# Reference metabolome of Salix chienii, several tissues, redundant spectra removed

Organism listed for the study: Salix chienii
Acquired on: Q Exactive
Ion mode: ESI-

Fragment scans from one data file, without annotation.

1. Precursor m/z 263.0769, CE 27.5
59.0137  999

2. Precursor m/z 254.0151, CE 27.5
61.9883  999, 96.9601  72,
59.0137  61

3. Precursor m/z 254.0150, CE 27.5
61.9883  999

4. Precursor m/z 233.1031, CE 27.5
233.1029  999, 217.0716  873,
149.0093  634, 59.0137  126,
74.9905  66, 134.9938  62,
218.0737  50, 173.0453  35

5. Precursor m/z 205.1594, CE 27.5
205.1594  999, 189.1281  15,
59.0136  13

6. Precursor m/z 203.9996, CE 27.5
61.9882  999, 59.0137  117,
60.0171  47

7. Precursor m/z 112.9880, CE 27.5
68.9957  999, 85.0293  41

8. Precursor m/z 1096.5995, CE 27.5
577.2678  999, 80.9651  336,
225.0071  130, 578.2707  88,
94.9808  83, 164.9861  76,
79.9573  62

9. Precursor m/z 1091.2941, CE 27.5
121.0294  999, 527.1549  631,
137.0242  198, 155.0348  189,
83.0501  181, 111.0450  173,
109.0294  145, 405.1183  137,
123.0450  136, 93.0345  77,
528.1583  50, 81.0345  43

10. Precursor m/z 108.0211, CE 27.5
108.0216  999, 67.0301  82,
81.0345  55, 91.0186  41

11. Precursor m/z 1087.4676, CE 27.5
277.2168  999, 1087.4679  310,
445.2356  306, 78.9590  112,
110.9852  54, 278.2202  50,
185.0217  48

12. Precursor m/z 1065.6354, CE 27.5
209.1181  999, 309.2069  588,
291.1964  186, 171.1026  175,
227.1286  122, 253.0927  118,
197.1181  108, 235.0820  47,
445.2072  47, 185.1181  42

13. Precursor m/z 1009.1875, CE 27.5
489.1029  999, 285.0399  768,
284.0322  450, 490.1064  75

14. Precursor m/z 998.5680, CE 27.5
278.2194  999, 277.2170  619,
815.8570  557, 312.8647  505,
307.1604  472, 359.2782  458,
115.8426  457, 114.0258  413

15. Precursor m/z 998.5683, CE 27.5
278.2208  999, 846.6735  921,
291.9350  882, 914.3704  875,
278.9645  849, 75.9816  774,
497.4991  758

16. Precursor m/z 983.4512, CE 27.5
96.9600  999, 79.9573  50

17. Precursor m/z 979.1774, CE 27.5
489.1030  999, 285.0399  605,
284.0322  437, 429.0819  133,
490.1063  74

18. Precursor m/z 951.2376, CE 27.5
102.9859  999, 593.1292  870,
285.0400  742, 163.0069  136,
96.9600  126, 284.0322  121,
145.0294  93, 594.1321  81

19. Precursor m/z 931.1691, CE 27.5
447.0927  999, 285.0401  661,
284.0323  263, 448.0959  94,
191.0558  51

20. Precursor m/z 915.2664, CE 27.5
285.0401  999, 323.1243  975,
447.0927  914, 467.1651  664,
189.0667  490, 284.0322  455,
305.1140  330, 203.0824  226,
191.0559  214, 161.0718  210,
365.1346  168, 175.0873  148,
229.0978  129, 99.0451  126

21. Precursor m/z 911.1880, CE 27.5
463.0875  999, 300.0272  643,
447.0927  506, 285.0400  470,
301.0344  318, 271.0246  279,
284.0325  199, 255.0296  149,
464.0913  86, 151.0035  78,
286.0434  49, 448.0968  49,
243.0297  47

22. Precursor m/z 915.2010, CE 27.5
439.1063  999, 96.9600  599,
79.9573  288, 95.9523  83,
440.1096  77, 299.0556  61,
475.0879  54, 284.0324  53,
110.9757  42

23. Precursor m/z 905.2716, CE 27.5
463.0875  999, 300.0271  655,
301.0344  307, 271.0243  295,
255.0296  138, 464.0909  82,
441.1775  75, 151.0034  68,
243.0293  50

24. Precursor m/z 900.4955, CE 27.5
793.1600  999, 278.2149  943,
222.2827  897, 80.9585  887,
72.9829  883, 441.2249  832,
664.5492  818, 130.8360  813

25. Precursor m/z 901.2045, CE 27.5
285.0400  999, 461.0718  559,
439.1062  145, 96.9600  117,
286.0434  72, 462.0756  59,
133.0294  44

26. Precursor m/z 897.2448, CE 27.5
191.0559  999, 285.0399  311,
447.0927  293, 257.0817  168,
284.0323  124, 449.1451  104,
187.0763  98, 85.0294  76,
448.0957  58, 286.0431  44

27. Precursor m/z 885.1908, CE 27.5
96.9600  999, 437.0904  633,
79.9573  62, 438.0938  61

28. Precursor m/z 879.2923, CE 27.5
151.0036  999, 449.1081  842,
287.0558  611, 135.0451  567,
107.0138  144, 450.1115  81,
65.0032  71, 125.0244  43,
288.0592  40

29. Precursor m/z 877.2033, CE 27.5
285.0401  999, 461.0720  589,
286.0437  62, 462.0757  57,
133.0295  40

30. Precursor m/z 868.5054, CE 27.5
61.9883  999

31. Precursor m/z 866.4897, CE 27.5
61.9882  999

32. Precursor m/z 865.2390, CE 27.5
301.0351  999, 477.0669  736,
125.0244  114, 149.0243  79,
478.0699  70, 302.0385  67,
161.0243  40

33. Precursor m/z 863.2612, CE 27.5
301.0350  999, 477.0670  793,
149.0243  78, 478.0701  77,
302.0385  71

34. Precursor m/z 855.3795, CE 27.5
327.2171  999, 171.1025  320,
85.0294  117, 328.2207  82,
211.1336  63, 229.1442  45

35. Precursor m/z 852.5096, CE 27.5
61.9882  999

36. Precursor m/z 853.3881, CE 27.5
96.9600  999

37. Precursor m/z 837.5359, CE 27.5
323.2223  999, 277.2168  252,
171.1025  213, 137.0971  115,
291.1963  114, 324.2254  85,
305.2120  77, 273.1857  68,
119.0865  59, 253.0924  56

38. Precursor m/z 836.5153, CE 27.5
61.9882  999

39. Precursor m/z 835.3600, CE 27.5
163.0763  999, 148.0529  937,
209.1181  92, 164.0794  47,
149.0561  43

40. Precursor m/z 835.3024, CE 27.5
163.0763  999, 148.0529  963,
164.0794  50, 145.0294  47,
423.1648  45, 149.0561  41

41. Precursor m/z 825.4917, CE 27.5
293.2125  999, 61.9882  836,
277.2156  769, 803.3016  420,
96.9597  348

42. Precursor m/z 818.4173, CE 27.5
61.9882  999

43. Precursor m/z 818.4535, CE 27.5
61.9883  999

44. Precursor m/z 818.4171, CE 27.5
61.9882  999

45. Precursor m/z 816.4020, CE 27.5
61.9882  999

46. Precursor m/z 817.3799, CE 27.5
61.9882  999, 59.0137  701,
141.0169  359, 397.1344  74,
96.9930  42

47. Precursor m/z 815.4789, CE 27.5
209.1180  999, 277.2167  647,
227.1286  129, 253.0926  70,
278.2203  59, 210.1213  54

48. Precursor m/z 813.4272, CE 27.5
209.1181  999, 289.1807  351,
307.1911  312, 227.1286  134,
253.0928  118, 163.1127  72,
210.1218  63, 245.1904  57,
207.1020  56, 59.0137  53,
83.0502  44, 191.1438  44

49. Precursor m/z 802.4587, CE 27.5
61.9882  999

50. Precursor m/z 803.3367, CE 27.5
96.9600  999

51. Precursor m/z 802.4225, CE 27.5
61.9883  999

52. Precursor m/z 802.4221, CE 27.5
61.9882  999

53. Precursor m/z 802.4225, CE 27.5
61.9883  999

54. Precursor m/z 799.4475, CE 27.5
209.1181  999, 293.2119  354,
227.1288  102, 253.0928  100,
275.2010  75, 210.1214  65,
61.9883  60, 83.0502  54,
235.0816  41

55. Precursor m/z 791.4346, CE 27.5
209.1180  999, 277.2171  793,
791.4330  430, 61.9882  233,
227.1282  199, 253.0941  127,
278.2203  124, 185.0871  85

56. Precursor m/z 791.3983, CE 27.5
209.1181  999, 309.2069  650,
791.3985  504, 253.0922  284,
227.1284  267, 197.1180  241,
291.1967  138, 310.2101  81,
210.1218  78, 445.2084  77,
235.0827  74, 96.9600  57,
545.2931  50, 61.9882  49

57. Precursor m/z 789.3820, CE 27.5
209.1180  999, 789.3815  392,
307.1912  274, 227.1287  233,
289.1804  232, 96.9600  203,
61.9883  176, 253.0920  117,
210.1213  77, 445.2063  55,
71.0135  47, 753.4035  45,
207.1021  43, 88.9879  42

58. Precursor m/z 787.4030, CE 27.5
61.9883  999, 96.9601  880,
787.4030  844, 223.1332  625,
309.2045  449, 125.0246  345,
211.1326  318, 78.9590  296,
273.7119  279, 717.6718  279,
466.3838  252, 89.9128  242,
84.0804  218

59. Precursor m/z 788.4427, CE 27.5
61.9883  999

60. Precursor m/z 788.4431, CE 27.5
61.9883  999

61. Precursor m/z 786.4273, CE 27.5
61.9882  999

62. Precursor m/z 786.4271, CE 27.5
61.9882  999

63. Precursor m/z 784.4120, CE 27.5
61.9882  999

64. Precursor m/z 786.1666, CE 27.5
61.9882  999, 269.0452  480,
723.1705  376, 145.0293  310,
96.9600  299, 117.0345  152,
724.1731  103, 285.0399  99,
119.0501  43

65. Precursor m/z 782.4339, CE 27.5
61.9882  999

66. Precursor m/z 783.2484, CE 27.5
701.2463  999, 59.0138  666,
641.2252  277, 702.2460  258,
555.1881  222, 481.1517  217,
572.1554  193, 96.9930  178,
140.9831  147, 68.9982  144,
540.1661  91, 277.2173  89,
642.2303  79, 495.1693  77

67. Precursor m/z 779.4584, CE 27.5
223.1337  999, 277.2168  647,
59.0137  190, 459.2230  175,
205.1230  109, 195.1389  91,
253.0922  78, 224.1372  76,
278.2202  76, 61.9882  63,
441.2104  41

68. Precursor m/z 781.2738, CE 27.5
102.9858  999, 58.9959  169,
163.0068  141

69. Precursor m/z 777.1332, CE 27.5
102.9859  999, 269.0485  255,
163.0069  191, 58.9960  134,
120.9964  92, 139.0222  83,
87.0086  58, 227.0381  49

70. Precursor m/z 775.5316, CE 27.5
61.9883  999

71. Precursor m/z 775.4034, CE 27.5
209.1180  999, 293.2120  988,
775.4025  579, 253.0923  283,
227.1287  230, 275.2013  180,
294.2145  133, 96.9600  119,
171.1021  70, 445.2050  69,
529.3011  57, 78.9590  45,
235.0812  42

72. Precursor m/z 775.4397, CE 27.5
61.9883  999, 277.2170  185,
775.4416  129, 211.1341  112,
66.9498  85, 72.9714  77

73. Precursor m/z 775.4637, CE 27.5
96.9600  999

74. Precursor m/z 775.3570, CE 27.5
102.9858  999, 58.9959  164,
163.0069  133

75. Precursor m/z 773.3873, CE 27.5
96.9600  999, 209.1179  368,
291.1964  250, 227.1277  84,
253.0915  52, 773.3910  52,
78.9589  45, 61.9882  40,
79.9574  40

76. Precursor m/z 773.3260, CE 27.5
96.9600  999

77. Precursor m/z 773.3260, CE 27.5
96.9600  999

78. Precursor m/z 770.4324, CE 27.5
61.9882  999

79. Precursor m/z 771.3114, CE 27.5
96.9600  999

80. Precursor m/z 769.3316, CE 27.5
769.3309  999, 80.9651  787,
225.0071  260, 94.9808  184,
79.9573  151, 164.9860  131,
61.9883  103, 71.0137  86,
148.9913  78, 78.9858  73,
96.9599  69, 152.9861  68,
134.9757  52, 125.0244  50

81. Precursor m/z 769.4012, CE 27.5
381.1914  999, 337.2016  206,
382.1949  124

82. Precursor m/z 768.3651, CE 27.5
61.9882  999

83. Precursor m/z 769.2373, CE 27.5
102.9859  999, 58.9960  146,
163.0069  114, 120.9966  44

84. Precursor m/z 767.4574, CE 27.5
211.1336  999, 277.2168  567,
59.0137  121, 447.2224  77,
212.1371  61, 253.0929  61,
278.2204  53, 183.1388  51,
61.9882  45

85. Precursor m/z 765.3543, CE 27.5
88.9880  999, 89.0243  379,
60.9930  171

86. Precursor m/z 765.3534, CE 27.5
88.9880  999, 89.0243  218,
60.9930  175

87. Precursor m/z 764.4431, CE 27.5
61.9882  999

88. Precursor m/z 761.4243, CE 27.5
61.9881  999, 277.2169  893,
279.2342  424, 71.0141  366,
150.9611  325, 257.8708  294,
209.1178  289, 85.0851  275,
114.9062  258

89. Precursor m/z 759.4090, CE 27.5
277.2163  999, 227.1284  791,
209.1180  579, 723.4309  374,
253.0926  367, 61.9882  299,
759.4125  290, 96.9599  242,
463.2184  206, 199.1339  188,
189.1895  160, 80.9651  159,
389.4485  156, 100.0236  149

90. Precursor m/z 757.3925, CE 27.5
757.3907  999, 277.2168  505,
461.2046  402, 225.1130  388,
721.4185  352, 61.9881  255,
207.1031  129, 209.1182  106,
78.9590  95, 208.2633  86,
381.6941  81, 129.0893  80

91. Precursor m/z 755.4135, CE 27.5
61.9881  999, 223.1324  420,
255.2305  399, 215.1596  371,
568.8275  354, 742.2256  326,
601.4286  324, 590.2750  319,
718.6226  309, 443.3933  286
